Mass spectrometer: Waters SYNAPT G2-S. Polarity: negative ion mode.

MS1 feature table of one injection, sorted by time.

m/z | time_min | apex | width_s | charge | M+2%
680.055 | 2.93 | 1.6e3 | 6 | - | -
201.111 | 2.93 | 1.4e3 | 5 | - | -
463.080 | 2.93 | 1.3e3 | 5 | - | -
193.049 | 2.93 | 1.3e3 | 7 | - | -
847.250 | 2.93 | 9.5e2 | 5 | - | -
183.101 | 2.93 | 8.5e2 | 6 | - | -
301.162 | 2.93 | 5.8e2 | 17 | - | -
663.176 | 2.93 | 5.8e2 | 4 | - | -
299.052 | 2.96 | 3.3e3 | 5 | - | -
307.136 | 2.96 | 2.7e3 | 4 | - | -
346.093 | 2.96 | 1.9e3 | 7 | - | -
204.066 | 2.96 | 1.3e3 | 4 | - | -
440.151 | 2.96 | 8.6e2 | 7 | - | -
284.029 | 2.96 | 7.8e2 | 5 | - | -
221.084 | 2.96 | 7.1e2 | 6 | - | -
729.040 | 2.96 | 6.7e2 | 6 | - | -
307.173 | 2.96 | 5.6e2 | 11 | - | -
145.014 | 2.96 | 5.5e2 | 6 | - | -
791.227 | 2.96 | 3.3e2 | 6 | - | -
663.189 | 2.96 | 2.5e2 | 8 | - | -
171.101 | 2.98 | 4.0e3 | 6 | - | -
228.122 | 2.98 | 2.8e3 | 3 | - | -
256.117 | 2.98 | 1.5e3 | 4 | - | -
364.175 | 2.98 | 8.5e2 | 13 | - | -
153.091 | 2.98 | 7.3e2 | 5 | - | -
483.025 | 2.98 | 5.3e2 | 6 | - | -
287.055 | 2.98 | 4.2e2 | 11 | - | -
665.161 | 2.98 | 3.3e2 | 7 | - | -
714.079 | 2.98 | 2.5e2 | 7 | - | -
467.053 | 3.00 | 3.1e3 | 6 | 1 | -
416.151 | 3.00 | 2.6e3 | 6 | - | -
427.191 | 3.00 | 2.1e3 | 5 | 1 | -
206.080 | 3.00 | 2.0e3 | 4 | - | -
225.112 | 3.00 | 8.4e2 | 7 | - | -
268.117 | 3.00 | 6.5e2 | 7 | - | -
301.055 | 3.00 | 4.9e2 | 7 | - | -
598.118 | 3.00 | 2.8e2 | 26 | - | -
245.091 | 3.01 | 3.7e3 | 4 | 1 | -
239.088 | 3.01 | 1.7e3 | 8 | - | -
268.035 | 3.01 | 6.7e2 | 3 | - | -
319.208 | 3.01 | 6.2e2 | 4 | - | -
595.122 | 3.01 | 4.8e2 | 7 | - | -
324.965 | 3.01 | 3.9e2 | 4 | - | -
240.040 | 3.01 | 3.2e2 | 6 | - | -
526.030 | 3.01 | 2.9e2 | 5 | - | -
387.162 | 3.01 | 2.9e2 | 17 | - | -
164.034 | 3.03 | 4.5e3 | 4 | - | -
397.095 | 3.03 | 3.3e3 | 3 | - | -
120.045 | 3.03 | 2.9e3 | 4 | - | -
303.105 | 3.03 | 1.6e3 | 5 | - | -
318.134 | 3.03 | 1.5e3 | 5 | - | -
187.096 | 3.03 | 5.8e2 | 4 | - | -
326.156 | 3.03 | 4.1e2 | 7 | - | -
285.036 | 3.03 | 2.6e2 | 4 | - | -
459.176 | 3.03 | 2.4e2 | 8 | - | -
253.033 | 3.05 | 2.0e3 | 9 | 1 | -
129.091 | 3.05 | 1.8e3 | 6 | - | -
287.146 | 3.05 | 1.0e3 | 11 | - | -
301.083 | 3.05 | 6.3e2 | 7 | - | -
254.979 | 3.05 | 5.2e2 | 28 | - | -
415.192 | 3.05 | 3.7e2 | 7 | - | -
228.122 | 3.07 | 3.6e3 | 5 | - | -
797.237 | 3.07 | 3.6e3 | 4 | - | -
371.128 | 3.07 | 3.1e3 | 5 | 1 | -
397.145 | 3.07 | 2.6e3 | 4 | - | -
155.106 | 3.07 | 1.9e3 | 4 | - | -
165.018 | 3.07 | 1.7e3 | 3 | - | -
469.069 | 3.07 | 1.7e3 | 4 | - | -
294.095 | 3.07 | 1.4e3 | 4 | - | -
403.156 | 3.07 | 1.3e3 | 4 | - | -
693.103 | 3.07 | 1.0e3 | 4 | 1 | -
660.092 | 3.07 | 8.5e2 | 4 | - | -
116.035 | 3.07 | 4.7e2 | 4 | - | -
536.120 | 3.07 | 4.5e2 | 4 | - | -
250.105 | 3.07 | 4.1e2 | 8 | - | -
405.170 | 3.07 | 3.6e2 | 5 | - | -
305.157 | 3.07 | 3.6e2 | 7 | - | -
428.037 | 3.07 | 3.0e2 | 17 | - | -
169.122 | 3.07 | 2.7e2 | 4 | - | -
828.206 | 3.07 | 2.7e2 | 11 | - | -
461.104 | 3.07 | 2.6e2 | 6 | - | -
505.091 | 3.07 | 2.4e2 | 7 | - | -
433.108 | 3.08 | 4.2e3 | 8 | 1 | -
556.245 | 3.08 | 3.7e3 | 4 | - | -
383.155 | 3.08 | 2.1e3 | 4 | - | -
309.099 | 3.08 | 1.7e3 | 8 | 1 | -
272.020 | 3.08 | 1.5e3 | 4 | - | -
258.133 | 3.08 | 1.4e3 | 4 | - | -
475.082 | 3.08 | 9.8e2 | 4 | - | -
380.169 | 3.08 | 8.4e2 | 9 | - | -
103.003 | 3.08 | 8.1e2 | 8 | - | -
503.076 | 3.08 | 7.9e2 | 3 | - | -
346.128 | 3.08 | 6.8e2 | 8 | - | -
333.189 | 3.08 | 5.4e2 | 9 | - | -
321.151 | 3.08 | 5.0e2 | 10 | - | -
333.117 | 3.08 | 4.8e2 | 5 | - | -
295.128 | 3.08 | 4.7e2 | 10 | - | -
341.085 | 3.08 | 4.7e2 | 8 | - | -
262.008 | 3.08 | 3.2e2 | 15 | - | -
445.206 | 3.08 | 2.8e2 | 9 | - | -
449.196 | 3.08 | 2.5e2 | 14 | - | -
263.003 | 3.08 | 2.4e2 | 13 | - | -
308.074 | 3.10 | 3.4e3 | 5 | - | -
289.163 | 3.10 | 3.3e3 | 7 | 1 | -
405.113 | 3.10 | 3.1e3 | 6 | - | -
359.130 | 3.10 | 1.5e3 | 5 | - | -
518.159 | 3.10 | 1.3e3 | 4 | - | -
373.146 | 3.10 | 1.2e3 | 6 | - | -
130.998 | 3.10 | 9.9e2 | 10 | - | -
417.161 | 3.10 | 6.9e2 | 7 | - | -
231.085 | 3.10 | 4.6e2 | 7 | - | -
150.091 | 3.10 | 3.9e2 | 15 | - | -
456.059 | 3.10 | 2.7e2 | 4 | - | -
626.139 | 3.10 | 2.5e2 | 8 | - | -
399.161 | 3.12 | 2.7e3 | 8 | 1 | -
375.125 | 3.12 | 1.3e3 | 6 | 1 | -
223.059 | 3.12 | 1.2e3 | 5 | - | -
413.140 | 3.12 | 1.2e3 | 8 | - | -
451.119 | 3.12 | 1.0e3 | 7 | - | -
342.095 | 3.12 | 4.6e2 | 9 | - | -
274.007 | 3.12 | 2.8e2 | 13 | - | -
178.086 | 3.12 | 2.8e2 | 26 | - | -
365.083 | 3.12 | 2.7e2 | 9 | - | -
404.178 | 3.15 | 3.9e3 | 4 | 1 | -
211.060 | 3.15 | 1.3e3 | 4 | - | -
287.149 | 3.15 | 9.7e2 | 11 | - | -
192.065 | 3.15 | 4.7e2 | 9 | - | -
229.106 | 3.15 | 3.7e2 | 19 | - | -
124.006 | 3.15 | 2.7e2 | 12 | - | -
301.126 | 3.15 | 2.7e2 | 20 | - | -
278.105 | 3.16 | 4.3e3 | 5 | - | -
379.208 | 3.16 | 2.2e3 | 7 | - | -
262.110 | 3.16 | 1.9e3 | 5 | - | -
307.138 | 3.16 | 1.5e3 | 8 | - | -
489.132 | 3.16 | 6.1e2 | 18 | - | -
133.069 | 3.16 | 5.9e2 | 4 | - | -
404.195 | 3.16 | 5.0e2 | 11 | - | -
372.145 | 3.16 | 3.0e2 | 13 | - | -
177.055 | 3.16 | 2.9e2 | 11 | - | -
411.125 | 3.16 | 2.7e2 | 7 | - | -
429.079 | 3.16 | 2.6e2 | 16 | - | -
248.091 | 3.18 | 3.0e3 | 5 | 1 | -
276.089 | 3.18 | 2.4e3 | 3 | - | -
358.147 | 3.18 | 1.9e3 | 4 | - | -
171.102 | 3.18 | 1.1e3 | 5 | - | -
162.023 | 3.18 | 1.0e3 | 8 | - | -
266.138 | 3.18 | 9.1e2 | 4 | - | -
243.123 | 3.18 | 8.8e2 | 9 | - | -
215.129 | 3.18 | 7.2e2 | 4 | - | -
253.056 | 3.18 | 7.2e2 | 4 | - | -
317.158 | 3.18 | 5.9e2 | 5 | - | -
199.133 | 3.18 | 5.5e2 | 3 | - | -
548.170 | 3.18 | 4.1e2 | 7 | - | -
465.100 | 3.18 | 3.1e2 | 9 | - | -
282.097 | 3.18 | 3.0e2 | 11 | - | -
237.077 | 3.18 | 3.0e2 | 13 | - | -
236.055 | 3.18 | 2.9e2 | 18 | - | -
439.156 | 3.20 | 2.8e3 | 4 | - | -
186.055 | 3.20 | 2.2e3 | 4 | - | -
236.092 | 3.20 | 1.6e3 | 4 | - | -
128.035 | 3.20 | 1.5e3 | 4 | - | -
365.178 | 3.20 | 1.4e3 | 10 | - | -
226.108 | 3.20 | 1.2e3 | 4 | - | -
162.022 | 3.20 | 1.1e3 | 12 | - | -
417.208 | 3.20 | 1.1e3 | 4 | - | -
200.129 | 3.20 | 1.0e3 | 3 | - | -
637.132 | 3.20 | 9.6e2 | 7 | - | -
418.205 | 3.20 | 9.5e2 | 4 | - | -
383.130 | 3.20 | 9.1e2 | 5 | - | -
116.050 | 3.20 | 6.8e2 | 3 | - | -
681.195 | 3.20 | 5.2e2 | 4 | - | -
302.052 | 3.20 | 4.7e2 | 13 | - | -
273.168 | 3.20 | 4.6e2 | 4 | - | -
269.101 | 3.20 | 4.5e2 | 10 | - | -
239.995 | 3.20 | 3.2e2 | 19 | - | -
421.110 | 3.20 | 3.0e2 | 13 | - | -
260.094 | 3.20 | 2.7e2 | 10 | - | -
639.145 | 3.20 | 2.5e2 | 7 | - | -
585.210 | 3.22 | 2.1e3 | 3 | - | -
217.143 | 3.22 | 1.6e3 | 4 | - | -
142.066 | 3.22 | 1.2e3 | 4 | - | -
212.092 | 3.22 | 8.7e2 | 6 | - | -
306.136 | 3.22 | 6.6e2 | 12 | - | -
257.011 | 3.22 | 6.0e2 | 17 | - | -
453.170 | 3.22 | 6.0e2 | 10 | - | -
389.141 | 3.22 | 5.6e2 | 10 | - | -
433.202 | 3.22 | 4.3e2 | 10 | - | -
185.081 | 3.22 | 2.8e2 | 11 | - | -
262.009 | 3.22 | 2.5e2 | 17 | - | -
429.169 | 3.22 | 2.4e2 | 21 | - | -
240.123 | 3.23 | 3.1e3 | 5 | 1 | -
359.168 | 3.23 | 1.7e3 | 4 | - | -
461.068 | 3.23 | 1.6e3 | 4 | - | -
665.283 | 3.23 | 1.2e3 | 4 | - | -
293.014 | 3.23 | 7.5e2 | 14 | - | -
386.150 | 3.23 | 6.9e2 | 4 | - | -
285.039 | 3.23 | 4.9e2 | 5 | - | -
310.126 | 3.23 | 3.3e2 | 8 | - | -
493.128 | 3.23 | 3.0e2 | 13 | - | -
405.174 | 3.23 | 2.5e2 | 9 | - | -
271.153 | 3.25 | 3.2e3 | 5 | 1 | -
385.147 | 3.25 | 1.5e3 | 5 | - | -
306.992 | 3.25 | 1.3e3 | 23 | - | -
193.035 | 3.25 | 1.1e3 | 5 | - | -
284.149 | 3.25 | 5.7e2 | 5 | - | -
227.036 | 3.25 | 5.4e2 | 20 | - | -
311.147 | 3.25 | 4.0e2 | 4 | - | -
334.131 | 3.25 | 2.4e2 | 15 | - | -
113.024 | 3.27 | 4.4e3 | 4 | - | -
435.218 | 3.27 | 2.3e3 | 4 | 1 | -
127.076 | 3.27 | 1.5e3 | 4 | - | -
389.178 | 3.27 | 1.2e3 | 6 | - | -
333.152 | 3.27 | 1.0e3 | 5 | - | -
371.093 | 3.27 | 9.9e2 | 6 | - | -
308.151 | 3.27 | 6.9e2 | 11 | - | -
301.163 | 3.27 | 6.3e2 | 13 | - | -
301.054 | 3.27 | 3.4e2 | 29 | - | -
357.078 | 3.27 | 3.4e2 | 7 | - | -
543.040 | 3.27 | 2.9e2 | 7 | - | -
447.217 | 3.27 | 2.8e2 | 18 | - | -
433.109 | 3.28 | 3.6e3 | 6 | 1 | -
269.044 | 3.28 | 3.3e3 | 7 | 1 | -
267.028 | 3.28 | 2.8e3 | 6 | 1 | -
258.133 | 3.28 | 2.6e3 | 6 | - | -
467.055 | 3.28 | 2.0e3 | 6 | 1 | -
238.071 | 3.28 | 2.0e3 | 5 | - | -
431.185 | 3.28 | 7.0e2 | 15 | - | -
399.126 | 3.28 | 6.7e2 | 8 | - | -
194.081 | 3.28 | 5.9e2 | 7 | - | -
376.139 | 3.28 | 5.9e2 | 5 | - | -
415.157 | 3.28 | 5.7e2 | 7 | - | -
508.216 | 3.28 | 4.9e2 | 7 | - | -
285.169 | 3.28 | 4.4e2 | 16 | - | -
359.132 | 3.30 | 3.8e3 | 4 | - | -
278.103 | 3.30 | 9.7e2 | 10 | - | -
407.190 | 3.30 | 7.7e2 | 7 | - | -
477.099 | 3.30 | 4.9e2 | 5 | - | -
429.174 | 3.30 | 3.5e2 | 11 | - | -
419.094 | 3.33 | 4.1e3 | 5 | - | -
223.107 | 3.33 | 2.4e3 | 5 | - | -
224.091 | 3.33 | 1.6e3 | 5 | - | -
425.178 | 3.33 | 1.2e3 | 7 | - | -
419.225 | 3.33 | 8.3e2 | 7 | - | -
267.122 | 3.33 | 6.5e2 | 7 | - | -
420.171 | 3.33 | 4.3e2 | 4 | - | -
463.117 | 3.33 | 3.0e2 | 9 | - | -
545.157 | 3.33 | 2.9e2 | 8 | - | -
383.129 | 3.35 | 1.9e3 | 10 | 1 | -
115.003 | 3.35 | 1.5e3 | 3 | - | -
301.142 | 3.35 | 1.2e3 | 7 | - | -
429.208 | 3.35 | 7.1e2 | 6 | - | -
607.122 | 3.35 | 6.4e2 | 10 | 1 | -
274.007 | 3.35 | 4.0e2 | 11 | - | -
116.928 | 3.35 | 2.4e2 | 8 | - | -
404.170 | 3.35 | 2.4e2 | 9 | - | -
461.104 | 3.36 | 4.3e3 | 4 | 1 | -
466.107 | 3.36 | 4.0e3 | 4 | 1 | -
277.127 | 3.36 | 3.4e3 | 6 | - | -
248.092 | 3.36 | 1.6e3 | 6 | - | -
413.168 | 3.36 | 9.3e2 | 5 | - | -
231.122 | 3.36 | 6.2e2 | 4 | - | -
336.146 | 3.36 | 4.9e2 | 8 | - | -
179.055 | 3.36 | 4.1e2 | 4 | - | -
372.163 | 3.36 | 3.9e2 | 4 | - | -
214.965 | 3.36 | 3.2e2 | 15 | - | -
491.117 | 3.36 | 2.5e2 | 9 | - | -
506.168 | 3.36 | 2.4e2 | 4 | - | -
167.035 | 3.36 | 2.4e2 | 11 | - | -
201.112 | 3.38 | 2.2e3 | 4 | - | -
261.005 | 3.38 | 1.9e3 | 37 | - | -
306.005 | 3.38 | 1.6e3 | 4 | - | -
197.081 | 3.38 | 1.3e3 | 7 | - | -
345.153 | 3.38 | 9.6e2 | 11 | - | -
381.009 | 3.38 | 9.1e2 | 28 | - | -
248.005 | 3.38 | 8.6e2 | 5 | - | -
525.145 | 3.38 | 5.1e2 | 6 | - | -
563.168 | 3.38 | 5.1e2 | 5 | - | -
178.051 | 3.38 | 4.2e2 | 7 | - | -
243.999 | 3.38 | 3.9e2 | 18 | - | -
547.011 | 3.38 | 3.1e2 | 11 | - | -
219.999 | 3.38 | 3.0e2 | 24 | - | -
271.153 | 3.40 | 1.4e3 | 6 | - | -
274.068 | 3.40 | 1.2e3 | 5 | - | -
459.087 | 3.40 | 9.3e2 | 5 | - | -
195.102 | 3.40 | 8.4e2 | 4 | - | -
388.176 | 3.40 | 8.0e2 | 5 | - | -
441.172 | 3.40 | 5.6e2 | 29 | - | -
449.197 | 3.40 | 4.3e2 | 7 | - | -
241.142 | 3.40 | 2.9e2 | 9 | - | -
402.993 | 3.40 | 2.7e2 | 22 | - | -
405.208 | 3.42 | 3.8e3 | 6 | 1 | -
219.068 | 3.42 | 2.0e3 | 5 | - | -
185.081 | 3.42 | 1.8e3 | 4 | - | -
321.152 | 3.42 | 1.5e3 | 5 | - | -
616.264 | 3.42 | 1.1e3 | 4 | - | -
237.112 | 3.42 | 1.1e3 | 4 | - | -
137.097 | 3.42 | 6.3e2 | 4 | - | -
228.124 | 3.42 | 6.0e2 | 7 | - | -
269.138 | 3.42 | 5.0e2 | 7 | - | -
247.153 | 3.43 | 3.9e3 | 4 | - | -
455.185 | 3.43 | 3.5e3 | 8 | - | -
264.122 | 3.43 | 1.6e3 | 4 | - | -
628.232 | 3.43 | 1.6e3 | 8 | 1 | -
435.219 | 3.43 | 1.5e3 | 7 | 1 | -
282.133 | 3.43 | 1.3e3 | 4 | - | -
813.358 | 3.43 | 1.0e3 | 3 | - | -
200.092 | 3.43 | 9.6e2 | 5 | - | -
487.119 | 3.43 | 5.8e2 | 10 | - | -
317.194 | 3.43 | 5.7e2 | 10 | - | -
507.147 | 3.43 | 5.2e2 | 4 | - | -
107.050 | 3.43 | 5.1e2 | 16 | - | -
244.994 | 3.43 | 3.1e2 | 17 | - | -
501.172 | 3.43 | 3.0e2 | 6 | - | -
283.151 | 3.43 | 2.9e2 | 6 | - | -
285.169 | 3.43 | 2.8e2 | 8 | - | -
242.995 | 3.45 | 3.6e3 | 20 | - | -
327.105 | 3.45 | 2.0e3 | 7 | 1 | -
244.081 | 3.45 | 1.8e3 | 4 | - | -
186.113 | 3.45 | 1.5e3 | 4 | - | -
377.141 | 3.45 | 1.3e3 | 4 | - | -
163.039 | 3.45 | 1.0e3 | 26 | - | -
245.138 | 3.45 | 7.8e2 | 4 | - | -
485.172 | 3.45 | 4.5e2 | 6 | - | -
471.157 | 3.45 | 3.9e2 | 7 | - | -
351.014 | 3.45 | 2.6e2 | 29 | - | -
445.159 | 3.45 | 2.5e2 | 7 | - | -
489.097 | 3.47 | 1.9e3 | 5 | - | -
407.094 | 3.47 | 1.8e3 | 5 | - | -
237.039 | 3.47 | 1.8e3 | 6 | - | -
265.143 | 3.47 | 1.8e3 | 7 | - | -
533.160 | 3.47 | 1.7e3 | 3 | - | -
319.137 | 3.47 | 1.4e3 | 7 | - | -
313.069 | 3.47 | 1.1e3 | 5 | - | -
461.067 | 3.47 | 9.5e2 | 11 | - | -
389.178 | 3.47 | 6.0e2 | 16 | - | -
159.028 | 3.47 | 4.8e2 | 7 | - | -
668.156 | 3.48 | 4.2e3 | 5 | 1 | -
606.251 | 3.48 | 3.9e3 | 7 | 1 | 10
687.147 | 3.48 | 3.5e3 | 5 | - | -
859.287 | 3.48 | 2.8e3 | 5 | - | -
315.085 | 3.48 | 1.4e3 | 5 | - | -
141.092 | 3.48 | 1.3e3 | 6 | - | -
647.222 | 3.48 | 1.2e3 | 6 | - | -
487.058 | 3.48 | 9.1e2 | 5 | - | -
637.116 | 3.48 | 6.6e2 | 4 | - | -
456.189 | 3.48 | 6.4e2 | 7 | - | -
285.039 | 3.48 | 5.8e2 | 8 | - | -
505.165 | 3.48 | 5.1e2 | 5 | - | -
505.128 | 3.48 | 4.1e2 | 5 | - | -
379.172 | 3.48 | 3.1e2 | 36 | - | -
418.203 | 3.48 | 2.6e2 | 10 | - | -
309.096 | 3.48 | 2.4e2 | 9 | - | -
751.364 | 3.51 | 2.5e3 | 4 | - | -
218.048 | 3.51 | 2.2e3 | 19 | 1 | -
320.114 | 3.51 | 2.0e3 | 10 | 1 | -
433.109 | 3.51 | 1.7e3 | 5 | - | -
833.271 | 3.51 | 1.3e3 | 5 | - | -
491.112 | 3.51 | 1.1e3 | 6 | - | -
142.086 | 3.51 | 6.9e2 | 4 | - | -
261.133 | 3.51 | 5.5e2 | 7 | - | -
207.062 | 3.51 | 5.0e2 | 6 | - | -
835.287 | 3.51 | 3.5e2 | 9 | - | -
333.189 | 3.51 | 2.8e2 | 9 | - | -
253.143 | 3.51 | 2.5e2 | 12 | - | -
557.127 | 3.51 | 2.4e2 | 16 | - | -
218.995 | 3.53 | 2.9e3 | 25 | - | -
243.122 | 3.53 | 8.5e2 | 6 | - | -
377.192 | 3.53 | 7.7e2 | 12 | - | -
417.210 | 3.53 | 6.5e2 | 7 | - | -
582.214 | 3.53 | 5.5e2 | 4 | - | -
297.168 | 3.53 | 4.1e2 | 13 | - | -
139.039 | 3.53 | 4.0e2 | 23 | - | -
345.113 | 3.53 | 3.6e2 | 6 | - | -
244.154 | 3.53 | 3.5e2 | 5 | - | -
171.101 | 3.53 | 3.5e2 | 25 | - | -
318.135 | 3.53 | 3.2e2 | 10 | - | -
431.147 | 3.53 | 3.0e2 | 7 | - | -
403.157 | 3.53 | 2.8e2 | 14 | - | -
502.010 | 3.53 | 2.7e2 | 11 | - | -
371.077 | 3.55 | 2.8e3 | 4 | - | -
240.122 | 3.55 | 2.0e3 | 4 | - | -
269.043 | 3.55 | 1.7e3 | 7 | - | -
467.054 | 3.55 | 1.2e3 | 6 | - | -
258.132 | 3.55 | 1.0e3 | 4 | - | -
339.050 | 3.55 | 3.1e2 | 38 | - | -
547.011 | 3.55 | 2.4e2 | 11 | - | -
321.152 | 3.56 | 2.7e3 | 7 | 1 | -
469.069 | 3.56 | 1.8e3 | 5 | - | -
380.170 | 3.56 | 1.6e3 | 5 | - | -
361.146 | 3.56 | 9.0e2 | 11 | - | -
271.060 | 3.56 | 8.8e2 | 10 | - | -
392.178 | 3.56 | 8.0e2 | 4 | - | -
231.122 | 3.56 | 7.0e2 | 6 | - | -
651.147 | 3.56 | 7.0e2 | 4 | - | -
389.141 | 3.56 | 6.3e2 | 8 | - | -
266.992 | 3.56 | 4.9e2 | 11 | - | -
248.093 | 3.56 | 4.8e2 | 11 | - | -
197.080 | 3.56 | 4.6e2 | 11 | - | -
410.178 | 3.56 | 4.1e2 | 4 | - | -
489.060 | 3.58 | 1.6e3 | 6 | - | -
